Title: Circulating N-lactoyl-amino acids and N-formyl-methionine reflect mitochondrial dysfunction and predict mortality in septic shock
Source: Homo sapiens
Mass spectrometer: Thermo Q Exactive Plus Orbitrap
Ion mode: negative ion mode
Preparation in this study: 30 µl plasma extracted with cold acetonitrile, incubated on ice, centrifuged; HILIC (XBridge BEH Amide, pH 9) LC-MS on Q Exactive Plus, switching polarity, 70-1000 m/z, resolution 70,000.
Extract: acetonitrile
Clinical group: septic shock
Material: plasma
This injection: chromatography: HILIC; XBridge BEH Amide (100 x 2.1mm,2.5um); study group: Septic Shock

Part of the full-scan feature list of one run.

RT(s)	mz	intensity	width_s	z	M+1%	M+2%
198	329.161	2.2e5	9	-	-	-
198	257.044	2.1e5	12	-	-	-
198	229.039	2.0e5	8	-	-	-
198	112.047	1.9e5	9	-	-	-
198	246.090	1.9e5	10	-	-	-
198	149.025	1.9e5	8	-	-	-
198	379.140	1.8e5	13	-	-	-
198	325.129	1.8e5	13	-	-	-
198	173.057	1.8e5	12	-	-	-
198	208.845	1.7e5	14	-	-	-
198	291.076	1.6e5	9	-	-	-
198	476.183	1.5e5	13	-	-	-
198	225.065	1.5e5	7	-	-	-
198	268.029	1.5e5	13	-	-	-
198	115.004	1.4e5	16	-	-	-
198	273.128	1.4e5	14	-	-	-
198	222.968	1.3e5	17	-	-	-
198	284.775	1.3e5	10	-	-	-
198	192.070	1.3e5	17	-	-	-
198	361.151	1.3e5	13	-	-	-
198	224.070	1.1e5	8	-	-	-
198	169.834	1.0e5	15	-	-	-
198	257.176	8.6e4	8	-	-	-
198	182.032	8.3e4	12	-	-	-
198	199.170	8.1e4	27	-	-	-
198	166.861	8.0e4	5	-	-	-
198	329.152	7.7e4	15	-	-	-
198	247.155	7.6e4	15	-	-	-
200	96.922	6.7e5	28	-	-	-
200	172.098	6.7e5	7	-	-	-
200	182.028	6.4e5	14	-	-	-
200	85.030	6.4e5	14	-	-	-
200	445.078	5.9e5	9	1	19	-
200	152.884	5.3e5	13	-	-	-
200	230.013	5.2e5	10	-	-	-
200	151.040	4.8e5	27	-	-	-
200	268.801	3.8e5	9	-	-	-
200	270.798	3.3e5	10	-	-	-
200	337.129	3.3e5	14	-	-	-
200	149.072	3.2e5	10	-	-	-
200	479.301	3.1e5	10	1	30	-
200	161.009	2.9e5	14	-	-	-
200	267.135	2.7e5	12	-	-	-
200	179.039	2.5e5	25	-	-	-
200	488.193	2.2e5	9	-	-	-
200	210.842	2.2e5	14	-	-	-
200	526.248	2.1e5	10	-	-	-
200	275.104	2.0e5	8	-	-	-
200	516.156	1.9e5	13	-	-	-
200	180.067	1.8e5	8	-	-	-
200	167.002	1.8e5	13	-	-	-
200	92.051	1.6e5	10	-	-	-
200	117.035	1.6e5	8	-	-	-
200	182.046	1.6e5	12	-	-	-
200	212.840	1.5e5	7	-	-	-
200	154.881	1.4e5	13	-	-	-
200	275.036	1.2e5	14	-	-	-
200	370.098	1.1e5	8	-	-	-
200	173.046	1.1e5	12	-	-	-
200	224.062	1.1e5	10	-	-	-
200	180.013	1.0e5	13	-	-	-
200	271.041	9.9e4	7	-	-	-
200	309.101	9.4e4	8	-	-	-
200	475.138	9.3e4	5	-	-	-
200	481.054	9.1e4	12	-	-	-
200	347.038	8.6e4	10	-	-	-
200	215.015	8.5e4	16	-	-	-
200	206.030	8.4e4	8	-	-	-
200	286.772	7.0e4	9	-	-	-
200	213.040	7.0e4	21	-	-	-
201	199.038	1.3e6	7	-	-	-
201	171.052	9.7e5	7	-	-	-
201	134.037	9.3e5	10	-	-	-
201	74.991	7.4e5	9	-	-	-
201	447.093	6.5e5	9	1	30	-
201	200.035	6.3e5	7	-	-	-
201	207.029	6.2e5	7	-	-	-
201	119.050	6.1e5	12	-	-	-
201	144.012	6.0e5	8	-	-	-
201	108.902	4.3e5	16	-	-	-
201	201.035	4.3e5	8	-	-	-
201	100.023	4.0e5	9	-	-	-
201	258.992	4.0e5	13	-	-	-
201	371.094	3.6e5	13	-	-	-
201	385.150	3.4e5	10	-	-	-
201	72.993	3.1e5	7	-	-	-
201	220.971	3.1e5	14	-	-	-
201	250.072	3.1e5	20	-	-	-
201	190.051	2.9e5	13	-	-	-
201	110.025	2.5e5	14	-	-	-
201	266.804	2.2e5	10	-	-	-
201	248.096	2.1e5	15	-	-	-
201	273.008	1.9e5	9	-	-	-
201	132.900	1.6e5	16	-	-	-
201	283.109	1.6e5	10	-	-	-
201	93.002	1.5e5	8	-	-	-
201	339.109	1.4e5	10	-	-	-
201	158.939	1.4e5	19	-	-	-
201	288.065	1.4e5	7	-	-	-
201	550.246	1.4e5	6	-	-	-
201	74.001	1.3e5	8	-	-	-
201	379.162	1.3e5	13	-	-	-
201	581.241	1.2e5	36	-	-	-
201	146.061	1.2e5	12	-	-	-
201	279.112	1.2e5	12	-	-	-
201	397.411	1.2e5	12	-	-	-
201	411.203	1.1e5	16	-	-	-
201	283.987	1.0e5	9	-	-	-
201	359.135	1.0e5	8	-	-	-
201	363.076	9.5e4	9	-	-	-
201	286.049	9.2e4	13	-	-	-
201	319.083	8.6e4	21	-	-	-
201	311.078	8.4e4	12	-	-	-
201	440.138	8.3e4	8	-	-	-
202	128.047	4.2e5	7	-	-	-
202	519.256	2.6e5	7	-	-	-
202	367.055	2.4e5	7	-	-	-
202	321.001	2.2e5	7	-	-	-
202	209.026	2.1e5	7	-	-	-
202	202.032	2.0e5	7	-	-	-
202	242.997	1.6e5	9	-	-	-
202	343.995	1.5e5	20	-	-	-
202	173.004	1.5e5	15	-	-	-
202	276.978	1.3e5	15	-	-	-
202	259.130	1.2e5	15	-	-	-
202	379.198	1.2e5	15	-	-	-
202	543.209	1.2e5	15	-	-	-
202	204.067	1.1e5	13	-	-	-
202	371.105	9.0e4	13	-	-	-
202	327.072	8.7e4	6	-	-	-
202	473.156	8.0e4	16	-	-	-
203	346.092	9.7e5	8	1	15	30
203	181.044	7.9e5	5	-	-	-
203	310.116	7.5e5	8	1	14	-
203	208.935	4.5e5	13	-	-	-
203	252.942	2.9e5	22	-	-	-
203	210.932	2.1e5	13	-	-	-
203	181.079	2.0e5	12	-	-	-
203	323.054	1.7e5	8	-	-	-
203	264.632	1.5e5	7	-	-	-
203	344.190	1.1e5	14	-	-	-
203	305.099	8.3e4	9	-	-	-
204	276.055	3.6e5	11	-	-	-
204	330.919	2.6e5	27	1	29	48
204	282.052	1.2e5	8	-	-	-
205	185.022	1.1e6	12	-	-	-
205	245.078	8.5e5	9	-	-	-
205	385.028	1.0e5	7	-	-	-
206	187.019	3.6e5	12	-	-	-
206	193.013	3.2e5	9	-	-	-
206	253.019	2.6e5	11	-	-	-
206	158.034	7.1e4	7	-	-	-
208	114.031	4.9e5	9	-	-	-
208	162.839	3.7e5	6	-	-	-
208	160.842	3.3e5	6	-	-	-
208	197.808	3.1e5	5	-	-	-
208	97.005	2.8e5	9	-	-	-
208	137.036	1.8e5	22	-	-	-
208	195.011	1.2e5	8	-	-	-
208	240.028	9.1e4	9	-	-	-
208	252.023	6.2e4	8	-	-	-
208	205.124	5.9e4	13	-	-	-
209	305.055	1.1e6	9	1	13	33
209	248.024	3.1e5	11	-	-	-
209	258.921	2.3e5	22	-	-	-
209	292.071	1.3e5	20	-	-	-
209	312.909	1.3e5	25	-	-	-
209	293.055	9.3e4	7	-	-	-
209	257.078	8.9e4	8	-	-	-
209	172.958	7.9e4	14	-	-	-
209	314.906	6.5e4	12	-	-	-
209	240.065	6.2e4	7	-	-	-
210	198.954	7.3e5	21	-	-	-
210	363.165	3.1e5	10	2	59	-
210	197.958	1.6e5	20	-	-	-
210	663.231	1.2e5	8	-	-	-
210	386.201	7.4e4	6	-	-	-
210	186.026	6.0e4	6	-	-	-
211	599.321	5.8e5	6	1	39	-
211	619.289	5.6e5	6	1	29	-
211	356.176	1.7e5	6	2	48	-
211	621.304	8.4e4	7	-	-	-
211	276.932	7.5e4	18	-	-	-
212	597.305	4.0e5	7	1	28	-
212	411.108	3.1e5	8	1	17	30
212	200.951	6.0e4	10	-	-	-
214	215.015	7.3e5	10	1	8	40
214	595.289	2.3e5	7	-	-	-
214	114.038	1.3e5	22	-	-	-
214	384.186	9.4e4	6	-	-	-
215	204.030	4.3e5	10	1	11	-
215	344.157	3.3e5	6	2	35	-
215	262.963	1.9e5	6	-	-	-
215	571.289	1.6e5	5	-	-	-
215	295.082	1.4e5	10	-	-	-
215	303.082	1.2e5	6	-	-	-
215	254.939	1.2e5	19	-	-	-
215	332.077	8.6e4	12	-	-	-
216	526.248	6.3e5	6	1	31	-
216	183.052	5.0e5	12	-	-	-
216	216.030	2.7e5	8	-	-	-
216	156.067	1.4e5	28	-	-	-
216	325.093	1.4e5	6	-	-	-
216	199.954	8.4e4	17	-	-	-
216	279.112	7.6e4	7	-	-	-
216	239.040	7.4e4	5	-	-	-
217	293.066	1.3e6	9	1	10	31
217	102.020	1.3e6	7	-	-	-
217	462.177	7.2e5	8	1	26	-
217	264.626	6.5e5	6	-	-	-
217	72.943	5.3e5	22	-	-	-
217	74.025	2.8e5	12	-	-	-
217	89.970	2.2e5	22	-	-	-
217	195.976	1.7e5	22	-	-	-
217	364.173	1.5e5	8	-	-	-
217	275.104	1.4e5	5	-	-	-
217	476.183	1.4e5	6	-	-	-
217	193.979	1.2e5	22	-	-	-
217	257.089	1.1e5	8	-	-	-
217	99.926	9.3e4	18	-	-	-
217	227.202	7.0e4	12	-	-	-
217	200.042	7.0e4	8	-	-	-
217	106.923	6.4e4	13	-	-	-
218	70.946	5.8e5	21	-	-	-
218	469.147	2.1e5	6	-	-	-
218	350.089	2.0e5	6	-	-	-
218	144.970	1.4e5	21	-	-	-
218	288.064	1.1e5	5	-	-	-
218	117.039	6.8e4	7	-	-	-
220	139.985	5.3e5	11	-	-	-
220	142.973	3.9e5	22	-	-	-
220	140.976	3.7e5	22	-	-	-
220	462.287	3.2e5	5	-	-	-
220	105.019	2.9e5	13	-	-	-
220	335.102	1.9e5	11	-	-	-
220	221.118	1.5e5	27	-	-	-
220	335.135	1.3e5	12	-	-	-
220	146.028	1.2e5	6	-	-	-
220	117.071	8.5e4	18	-	-	-
221	107.050	8.1e5	3	-	-	-
221	168.030	7.5e5	6	-	-	-
221	142.051	6.2e5	14	-	-	-
221	219.114	5.8e5	5	-	-	-
221	594.241	5.1e5	5	-	-	-
221	302.114	4.7e5	6	-	-	-
221	611.380	4.5e5	11	1	31	-
221	242.997	4.5e5	6	-	-	-
221	201.035	4.3e5	18	-	-	-
221	87.973	3.3e5	22	-	-	-
221	138.056	3.3e5	14	-	-	-
221	133.066	3.1e5	19	-	-	-
221	505.115	3.0e5	6	-	-	-
221	342.083	3.0e5	5	-	-	-
221	159.066	2.8e5	12	-	-	-
221	108.030	2.7e5	5	-	-	-
221	119.045	2.7e5	14	-	-	-
221	257.176	2.2e5	5	-	-	-
221	345.165	2.2e5	6	-	-	-
221	297.615	2.1e5	5	-	-	-
221	125.036	2.1e5	7	-	-	-
221	293.115	2.0e5	9	-	-	-
221	215.010	1.9e5	36	-	-	-
221	123.048	1.7e5	9	-	-	-
221	112.015	1.6e5	20	-	-	-
221	335.152	1.5e5	6	-	-	-
221	164.072	1.4e5	7	-	-	-
221	171.103	1.4e5	23	-	-	-
221	109.041	1.1e5	8	-	-	-
221	126.056	1.1e5	5	-	-	-
221	138.020	6.7e4	17	-	-	-
222	245.013	1.1e6	6	-	-	-
222	117.019	9.7e5	12	-	-	-
222	337.168	8.3e5	6	2	53	-
222	116.035	6.4e5	13	-	-	-
222	248.096	6.2e5	6	-	-	-
222	131.035	5.7e5	15	-	-	-
222	357.083	5.7e5	7	-	-	-
222	112.999	5.4e5	13	-	-	-
222	273.091	5.1e5	5	-	-	-
222	112.986	4.7e5	18	-	-	-
222	174.077	4.3e5	6	-	-	-
222	201.113	4.2e5	8	-	-	-
222	279.233	4.0e5	12	-	-	-
222	138.002	3.9e5	6	-	-	-
222	126.031	3.9e5	18	-	-	-
222	281.249	3.8e5	19	-	-	-
222	307.048	3.6e5	5	-	-	-
222	237.113	3.2e5	7	-	-	-
222	343.086	3.1e5	5	-	-	-
222	151.007	3.0e5	5	-	-	-
222	72.993	2.8e5	13	-	-	-
222	317.114	2.8e5	6	-	-	-
222	261.008	2.2e5	8	-	-	-
222	148.040	2.2e5	9	-	-	-
222	134.013	2.0e5	9	-	-	-
222	469.162	1.9e5	9	-	-	-
222	353.091	1.8e5	5	-	-	-
222	297.062	1.8e5	5	-	-	-
222	673.326	1.6e5	5	-	-	-
222	295.610	1.6e5	7	-	-	-
222	615.103	1.6e5	6	-	-	-
222	350.058	1.4e5	7	-	-	-
222	74.940	1.2e5	20	-	-	-
222	359.135	1.2e5	20	-	-	-
222	253.218	1.2e5	19	-	-	-
222	175.097	1.1e5	8	-	-	-
222	411.203	1.1e5	7	-	-	-
223	94.981	1.2e6	6	-	-	-
223	158.082	1.2e6	6	-	-	-
223	152.002	1.1e6	6	-	-	-
223	79.957	1.1e6	6	-	-	-
223	347.048	9.5e5	9	-	-	-
223	84.046	9.1e5	5	-	-	-
223	185.046	8.9e5	5	-	-	-
223	181.021	8.9e5	5	-	-	-
223	145.014	8.0e5	6	-	-	-
223	178.054	7.6e5	5	-	-	-
223	93.997	7.5e5	5	-	-	-
223	129.036	5.8e5	6	-	-	-
223	395.115	5.3e5	7	-	-	-
223	437.070	5.3e5	5	-	-	-
223	144.067	5.1e5	6	-	-	-
223	125.991	5.0e5	7	-	-	-
223	255.160	4.8e5	8	-	-	-
223	88.004	4.6e5	15	-	-	-
223	389.102	4.6e5	7	-	-	-
223	349.044	4.3e5	8	-	-	-
223	208.062	4.3e5	7	-	-	-
223	106.981	4.2e5	8	-	-	-
223	224.057	4.2e5	5	-	-	-
223	161.082	4.1e5	3	-	-	-
223	77.016	3.9e5	18	-	-	-
223	257.140	3.8e5	5	-	-	-
223	173.082	3.7e5	7	-	-	-
223	435.163	3.7e5	8	-	-	-
223	187.098	3.6e5	10	-	-	-
223	180.013	3.4e5	6	-	-	-
223	527.051	3.4e5	6	-	-	-
223	220.115	3.3e5	5	-	-	-
223	348.676	2.9e5	6	-	-	-
223	309.055	2.8e5	6	-	-	-
223	143.035	2.7e5	5	-	-	-
223	183.139	2.5e5	6	-	-	-
223	217.086	2.4e5	5	-	-	-
223	277.003	2.3e5	7	-	-	-
223	130.051	2.3e5	14	-	-	-
223	277.096	2.1e5	10	-	-	-
223	188.093	2.1e5	6	-	-	-
223	167.066	1.8e5	16	-	-	-
223	251.021	1.7e5	5	-	-	-
223	523.292	1.7e5	6	-	-	-
223	198.024	1.6e5	6	-	-	-
223	99.045	1.5e5	6	-	-	-
223	98.036	1.4e5	7	-	-	-
223	171.066	9.6e4	11	-	-	-
224	231.992	1.3e6	6	-	-	-
224	101.025	1.3e6	6	-	-	-
224	159.030	1.2e6	7	-	-	-
224	234.081	9.5e5	7	-	-	-
224	275.095	8.6e5	6	-	-	-
224	237.025	6.8e5	5	-	-	-
224	144.030	5.6e5	6	-	-	-
224	167.046	5.6e5	8	-	-	-
224	129.056	5.6e5	27	-	-	-
224	105.053	4.8e5	5	-	-	-
224	182.950	2.8e5	7	-	-	-
224	85.030	2.8e5	21	-	-	-
224	326.089	2.7e5	6	-	-	-
224	112.040	2.5e5	9	-	-	-
224	127.015	2.2e5	25	-	-	-
224	143.071	2.1e5	14	-	-	-
224	269.212	1.9e5	19	-	-	-
224	173.046	1.3e5	24	-	-	-
224	239.059	1.2e5	9	-	-	-
225	151.026	1.3e6	10	-	-	-
225	199.038	1.2e6	18	-	-	-
225	85.005	1.1e6	99	-	-	-
225	260.097	7.9e5	8	-	-	-
225	314.056	7.3e5	6	2	30	-
225	115.040	6.0e5	12	-	-	-
225	445.078	5.6e5	8	-	-	-
225	141.003	4.9e5	5	-	-	-
225	158.046	4.5e5	7	-	-	-
225	187.061	4.4e5	7	-	-	-
225	182.997	4.0e5	5	-	-	-
225	207.014	3.4e5	8	-	-	-
225	267.035	2.9e5	16	-	-	-
225	190.018	2.9e5	5	-	-	-
225	249.061	2.3e5	13	-	-	-
225	233.045	2.3e5	10	-	-	-
225	252.099	1.8e5	9	-	-	-
225	111.045	1.8e5	8	-	-	-
225	369.156	1.4e5	8	-	-	-
225	489.152	1.1e5	12	-	-	-
225	124.040	9.9e4	8	-	-	-
226	113.024	1.2e6	15	-	-	-
226	590.301	9.3e5	6	1	29	-
226	349.003	7.9e5	6	-	-	-
226	274.003	7.4e5	5	-	-	-
226	305.055	7.1e5	6	-	-	-
